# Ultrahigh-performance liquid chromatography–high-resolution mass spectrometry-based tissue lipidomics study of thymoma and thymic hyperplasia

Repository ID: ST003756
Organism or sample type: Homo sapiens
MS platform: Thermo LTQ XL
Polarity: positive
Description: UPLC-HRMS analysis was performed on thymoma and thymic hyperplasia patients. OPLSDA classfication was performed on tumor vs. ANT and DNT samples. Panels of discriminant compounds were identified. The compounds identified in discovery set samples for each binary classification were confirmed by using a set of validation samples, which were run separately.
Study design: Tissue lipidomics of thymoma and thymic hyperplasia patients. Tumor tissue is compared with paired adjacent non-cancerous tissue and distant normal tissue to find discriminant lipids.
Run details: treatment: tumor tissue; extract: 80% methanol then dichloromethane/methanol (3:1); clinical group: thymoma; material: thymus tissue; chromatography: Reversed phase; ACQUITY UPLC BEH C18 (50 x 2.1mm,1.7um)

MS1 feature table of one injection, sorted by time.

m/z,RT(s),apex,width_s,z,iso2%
546.280,47,1.8e4,4,-,-
172.133,47,1.2e4,6,-,-
509.285,48,1.1e5,4,1,-
279.159,48,7.9e4,4,-,-
334.213,48,7.0e4,4,-,-
564.246,48,6.9e4,4,-,-
570.254,48,6.6e4,4,-,-
553.311,48,5.8e4,5,1,-
428.335,48,5.7e4,4,1,-
472.362,48,4.6e4,4,-,-
468.306,48,4.5e4,5,1,-
590.318,48,3.7e4,5,-,-
476.275,48,3.0e4,4,-,-
336.229,48,2.6e4,5,-,-
506.252,48,2.6e4,4,-,-
392.314,48,2.6e4,4,-,-
286.274,48,2.4e4,7,-,-
1073.556,48,2.3e4,4,-,-
427.066,48,2.2e4,4,-,-
586.229,48,1.8e4,4,-,-
581.362,48,1.6e4,5,-,-
372.310,48,1.5e4,4,-,-
316.320,48,1.5e4,4,-,-
144.101,48,1.3e4,6,-,-
484.382,48,1.1e4,5,-,-
460.293,48,1.0e4,8,-,-
421.234,49,8.9e4,5,1,-
406.137,49,7.7e4,5,-,-
196.870,49,4.2e4,5,-,-
361.234,49,3.3e4,4,-,-
384.310,49,2.7e4,5,-,-
390.109,49,2.5e4,4,-,-
722.500,49,2.2e4,5,-,-
377.208,49,2.1e4,4,-,-
545.357,49,1.9e4,7,-,-
354.335,49,1.7e4,6,-,-
131.574,49,1.6e4,4,-,-
371.325,49,1.4e4,5,-,-
416.266,49,1.3e4,4,-,-
1093.622,49,1.3e4,4,-,-
440.357,49,9.8e3,4,-,-
1049.557,50,7.6e4,4,1,-
582.293,50,6.4e4,5,1,-
546.255,50,6.2e4,6,1,-
634.450,50,5.1e4,5,1,-
424.341,50,4.3e4,6,-,-
114.177,50,3.7e4,4,-,-
284.294,50,3.4e4,6,-,-
678.476,50,3.0e4,5,-,-
502.357,50,3.0e4,7,-,-
1067.602,50,2.7e4,5,1,-
502.209,50,2.6e4,5,-,-
572.332,50,1.9e4,4,-,-
655.378,50,1.8e4,4,-,-
136.086,50,1.7e4,5,-,-
398.325,50,1.5e4,8,-,-
276.232,50,1.3e4,4,-,-
618.052,50,1.3e4,5,-,-
396.330,50,1.2e4,5,-,-
526.305,51,4.7e4,6,-,-
1087.670,51,2.8e4,4,1,-
562.228,51,2.7e4,5,-,-
611.352,51,2.4e4,4,-,-
429.205,51,1.9e4,5,-,-
965.705,51,1.4e4,4,-,-
308.279,51,1.2e4,5,-,-
1002.571,51,1.2e4,4,-,-
241.429,51,1.1e4,4,-,-
1043.607,51,1.0e4,6,-,-
111.622,52,7.1e4,4,-,-
418.388,52,7.0e4,4,1,-
342.372,52,6.9e4,5,-,-
544.360,52,6.5e4,6,-,-
546.397,52,6.3e4,4,1,-
542.320,52,6.2e4,6,1,89
590.423,52,6.0e4,4,1,-
1071.642,52,5.0e4,4,1,-
196.872,52,4.5e4,7,-,-
452.276,52,4.4e4,5,-,-
125.574,52,3.9e4,7,-,-
198.755,52,2.8e4,7,-,-
361.273,52,2.6e4,6,-,-
503.258,52,2.0e4,7,-,-
544.299,52,2.0e4,4,-,-
1001.556,52,1.7e4,4,-,-
528.285,52,1.7e4,4,-,-
528.330,52,1.7e4,7,-,-
545.326,52,1.6e4,4,-,-
125.825,52,1.4e4,5,-,-
1064.671,52,1.2e4,4,-,-
516.307,52,1.2e4,6,-,-
619.163,52,9.6e3,10,-,-
482.323,53,7.6e4,4,1,-
196.874,53,4.5e4,5,-,-
444.403,53,3.9e4,4,-,-
398.231,53,2.8e4,4,-,-
530.285,53,2.8e4,4,1,-
198.758,53,2.4e4,7,-,-
507.326,53,2.3e4,5,-,-
572.253,53,2.2e4,6,-,-
558.293,53,2.0e4,6,-,-
523.301,53,1.9e4,4,-,-
324.289,53,1.8e4,6,-,-
566.261,53,1.6e4,7,-,-
454.372,53,1.4e4,5,-,-
550.288,53,8.3e4,6,1,-
502.366,53,5.8e4,7,-,-
458.346,53,5.5e4,4,-,-
414.320,53,5.1e4,5,-,-
1048.638,53,2.6e4,5,-,-
479.275,53,2.4e4,4,-,-
463.302,53,2.2e4,4,-,-
288.199,53,2.1e4,6,-,-
688.518,53,2.0e4,6,-,-
508.338,53,1.9e4,5,-,-
554.322,53,1.7e4,4,-,-
634.371,53,1.5e4,4,-,-
574.312,53,9.3e3,4,-,-
341.352,54,5.7e4,4,-,-
550.444,54,5.0e4,5,1,-
548.298,54,4.3e4,5,1,-
600.465,54,4.1e4,5,-,-
644.492,54,3.6e4,5,-,-
576.328,54,1.4e4,11,-,-
997.622,55,8.0e4,4,1,-
556.440,55,6.7e4,4,1,-
480.155,55,4.5e4,4,-,-
1023.637,55,3.8e4,8,1,-
463.129,55,3.0e4,4,-,-
370.294,55,2.1e4,4,-,-
1007.616,55,2.0e4,4,1,-
533.342,55,1.7e4,4,-,-
594.350,55,1.5e4,5,-,-
384.393,55,1.4e4,7,-,-
621.395,55,1.0e4,5,-,-
466.291,55,1.0e4,4,-,-
512.414,56,7.4e4,4,1,-
674.460,56,6.7e4,4,1,-
1057.621,56,4.5e4,4,-,-
242.284,56,2.9e4,4,-,-
1073.653,56,2.3e4,7,1,-
1055.607,56,2.3e4,7,1,-
546.317,56,2.3e4,4,-,-
526.408,56,2.2e4,4,-,-
312.325,56,1.9e4,10,-,-
531.340,56,1.8e4,6,-,-
702.533,56,1.7e4,5,-,-
577.369,56,1.6e4,5,-,-
478.326,56,1.3e4,9,-,-
344.315,56,1.2e4,5,-,-
1049.653,56,9.6e3,4,-,-
410.409,56,9.2e3,7,-,-
468.389,57,8.1e4,6,1,-
534.293,57,4.4e4,6,1,-
1007.603,57,2.8e4,10,1,-
658.506,57,2.7e4,5,-,-
355.331,57,2.3e4,5,-,-
991.670,57,2.3e4,4,1,-
452.372,57,2.0e4,4,-,-
295.274,57,1.9e4,5,-,-
441.331,57,1.8e4,5,-,-
473.344,57,1.7e4,5,-,-
132.582,57,1.6e4,5,-,-
695.388,57,1.6e4,4,-,-
326.305,57,1.5e4,7,-,-
124.086,57,1.5e4,7,-,-
444.367,57,1.3e4,4,-,-
352.320,57,1.2e4,4,-,-
654.330,57,1.2e4,5,-,-
198.747,57,1.2e4,11,-,-
910.544,57,1.1e4,4,-,-
955.573,57,9.7e3,7,-,-
278.248,58,1.0e5,6,1,-
1051.670,58,4.8e4,5,1,-
311.305,58,4.7e4,6,-,-
983.606,58,4.1e4,5,1,-
614.481,58,3.8e4,5,-,-
399.357,58,2.8e4,4,-,-
568.278,58,2.4e4,4,1,-
560.309,58,2.2e4,4,-,-
429.317,58,2.1e4,5,-,-
1017.683,58,2.1e4,4,-,-
489.317,58,1.8e4,4,-,-
476.274,58,1.4e4,5,-,-
975.638,59,9.6e4,5,1,22
570.455,59,5.7e4,5,1,-
424.362,59,5.5e4,6,1,-
1001.653,59,4.0e4,5,1,19
314.268,59,2.6e4,5,-,-
530.363,59,2.0e4,4,-,-
496.287,59,2.0e4,5,-,-
530.375,59,1.7e4,5,-,-
591.383,59,1.5e4,5,-,-
440.347,59,1.4e4,5,-,-
414.356,59,1.2e4,6,-,-
957.590,59,1.0e4,5,-,-
343.295,59,1.0e4,5,-,-
121.122,60,1.0e5,45,-,-
526.430,60,7.3e4,5,1,-
981.590,60,6.3e4,7,1,-
